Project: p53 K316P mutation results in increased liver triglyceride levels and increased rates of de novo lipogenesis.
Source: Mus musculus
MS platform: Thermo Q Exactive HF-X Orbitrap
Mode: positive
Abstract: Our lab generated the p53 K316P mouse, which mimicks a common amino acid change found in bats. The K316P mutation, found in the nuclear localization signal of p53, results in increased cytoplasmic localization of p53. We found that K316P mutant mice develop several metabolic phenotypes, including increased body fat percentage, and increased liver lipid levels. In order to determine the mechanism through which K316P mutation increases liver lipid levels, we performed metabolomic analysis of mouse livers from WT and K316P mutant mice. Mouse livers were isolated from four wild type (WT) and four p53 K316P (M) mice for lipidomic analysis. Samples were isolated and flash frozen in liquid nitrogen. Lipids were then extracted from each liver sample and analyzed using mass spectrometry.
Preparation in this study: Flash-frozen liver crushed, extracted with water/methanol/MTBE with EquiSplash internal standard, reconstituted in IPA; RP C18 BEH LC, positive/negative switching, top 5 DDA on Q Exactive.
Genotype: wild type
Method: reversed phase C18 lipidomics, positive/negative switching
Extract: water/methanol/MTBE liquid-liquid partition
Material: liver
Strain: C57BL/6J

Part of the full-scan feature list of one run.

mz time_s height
565.5195 719 1.6e6
901.8046 719 1.2e6
371.3274 719 1.1e6
933.7134 719 1.0e6
837.6801 720 2.9e7
586.5924 720 2.8e7
1591.3121 720 2.7e7
880.6774 720 1.6e7
800.6174 720 1.5e7
830.6633 720 1.3e7
622.6137 720 1.2e7
578.6602 720 1.1e7
605.5502 720 1.1e7
659.5974 720 1.1e7
945.8099 720 9.5e6
580.6395 720 5.3e6
574.5927 720 4.6e6
851.6741 720 2.5e6
778.6078 720 2.4e6
907.7014 720 2.4e6
340.3576 720 2.3e6
902.7427 720 2.2e6
854.6536 720 2.1e6
928.7592 720 1.6e6
629.4778 720 1.4e6
566.5703 720 1.3e6
283.2827 720 1.0e6
626.5228 720 9.8e5
369.3517 720 7.9e5
878.6984 722 1.8e7
804.6476 722 1.3e7
1607.3289 722 8.0e6
859.7274 722 4.5e6
695.5591 722 4.2e6
673.5756 722 3.9e6
911.7318 722 3.3e6
690.6025 722 3.1e6
597.4880 722 2.4e6
756.5544 722 2.0e6
389.3052 722 1.6e6
865.6918 722 1.4e6
937.7475 722 1.4e6
343.2958 722 1.4e6
891.7057 722 1.3e6
848.7699 722 1.1e6
332.3312 722 1.1e6
666.6402 723 1.2e7
688.6219 723 6.4e6
789.6184 723 4.9e6
780.5528 723 4.4e6
213.1639 723 3.5e6
1443.4026 723 3.0e6
877.7282 723 2.6e6
643.5281 723 1.8e6
657.5434 723 1.8e6
942.7255 723 1.4e6
361.2739 723 1.3e6
740.5225 723 1.2e6
745.5580 723 1.1e6
903.8200 723 7.3e5
855.6938 724 2.4e7
849.6834 724 1.0e7
648.6288 724 9.9e6
680.7037 724 6.3e6
705.5016 724 4.5e6
752.5927 724 3.7e6
578.5881 724 3.5e6
1445.4008 724 2.6e6
836.5462 724 2.4e6
796.6206 724 2.0e6
813.5483 724 1.6e6
793.5595 724 1.2e6
283.2633 724 1.2e6
290.2691 724 1.0e6
765.5220 725 2.2e7
852.6838 725 2.2e7
918.6935 725 2.1e7
310.3105 725 1.8e7
640.6247 725 1.3e7
615.5797 725 9.3e6
634.6132 725 7.9e6
694.7193 725 7.7e6
645.4894 725 7.5e6
709.5542 725 7.0e6
309.3266 725 5.3e6
596.5972 725 5.1e6
535.3784 725 4.5e6
1148.8288 725 4.4e6
1199.8147 725 4.2e6
577.4257 725 4.1e6
771.6033 725 3.9e6
467.3161 725 3.8e6
509.3625 725 3.4e6
591.4422 725 3.3e6
772.6195 725 2.7e6
599.5951 725 2.3e6
477.4462 725 2.2e6
798.6320 725 2.1e6
805.5553 725 1.2e6
324.3264 725 9.6e5
607.3917 725 8.2e5
776.6528 727 2.8e7
856.6779 727 1.7e7
1588.3556 727 1.2e7
1635.3973 727 4.3e6
834.6390 727 3.9e6
891.6557 727 3.5e6
603.4415 727 3.2e6
1610.3387 727 2.8e6
875.7902 727 2.3e6
455.3159 727 2.2e6
531.4923 727 2.2e6
669.6200 727 2.2e6
237.1122 727 2.1e6
1202.8606 727 2.1e6
1092.7680 727 1.6e6
878.6579 727 1.2e6
331.1907 727 1.1e6
899.7901 727 1.1e6
916.7135 727 8.8e5
783.6743 728 2.4e7
1224.5089 728 1.2e7
1614.3601 728 1.0e7
640.5988 728 4.8e6
807.6926 728 4.8e6
1559.2450 728 4.6e6
1587.2757 728 3.2e6
900.6005 728 2.5e6
829.1427 728 1.5e6
992.7457 728 1.0e6
788.6135 729 7.8e6
684.6500 729 2.4e6
678.6391 729 1.7e6
907.2573 729 1.6e6
906.2588 729 1.5e6
908.6414 729 1.4e6
881.6280 729 1.3e6
718.6320 729 1.0e6
608.5984 731 1.1e7
250.2530 731 1.0e7
572.5769 731 9.6e6
831.6994 731 6.9e6
694.5974 731 5.5e6
808.6625 731 4.8e6
598.5925 731 4.4e6
624.6298 731 4.2e6
917.7246 731 2.4e6
624.5071 731 2.2e6
891.7060 731 2.1e6
267.2109 731 1.9e6
815.6351 731 1.6e6
790.6251 731 1.5e6
537.4878 731 1.1e6
716.5233 731 1.0e6
656.5964 732 2.9e7
668.6556 732 1.3e7
828.6831 732 9.8e6
830.7093 732 8.6e6
808.6227 732 6.2e6
920.7075 732 5.5e6
367.3211 732 5.5e6
662.6064 732 5.2e6
650.6454 732 5.1e6
262.2531 732 4.8e6
699.5537 732 3.9e6
772.6595 732 2.9e6
720.6152 732 2.6e6
563.5401 732 1.9e6
746.6360 732 1.9e6
423.3621 732 1.9e6
726.5733 732 1.0e6
660.5912 732 8.8e5
869.6683 732 8.4e5
605.5509 734 3.3e7
579.5352 734 1.9e7
672.5639 734 7.7e6
313.2738 734 7.2e6
758.6064 734 5.8e6
661.5143 734 4.7e6
876.6481 734 3.3e6
439.3786 734 3.1e6
687.5307 734 2.2e6
696.6306 734 1.7e6
643.5283 734 1.3e6
649.5765 734 1.1e6
365.1058 734 1.1e6
883.7003 734 9.0e5
896.7694 734 8.3e5
1080.7994 734 7.3e5
757.5570 734 7.2e5
798.6830 735 3.2e7
619.5278 735 1.9e7
341.3052 735 1.7e7
339.2896 735 1.3e7
640.5882 735 1.1e7
836.6383 735 1.1e7
635.5013 735 2.3e6
900.8019 735 1.8e6
467.4101 735 1.5e6
902.8169 735 1.5e6
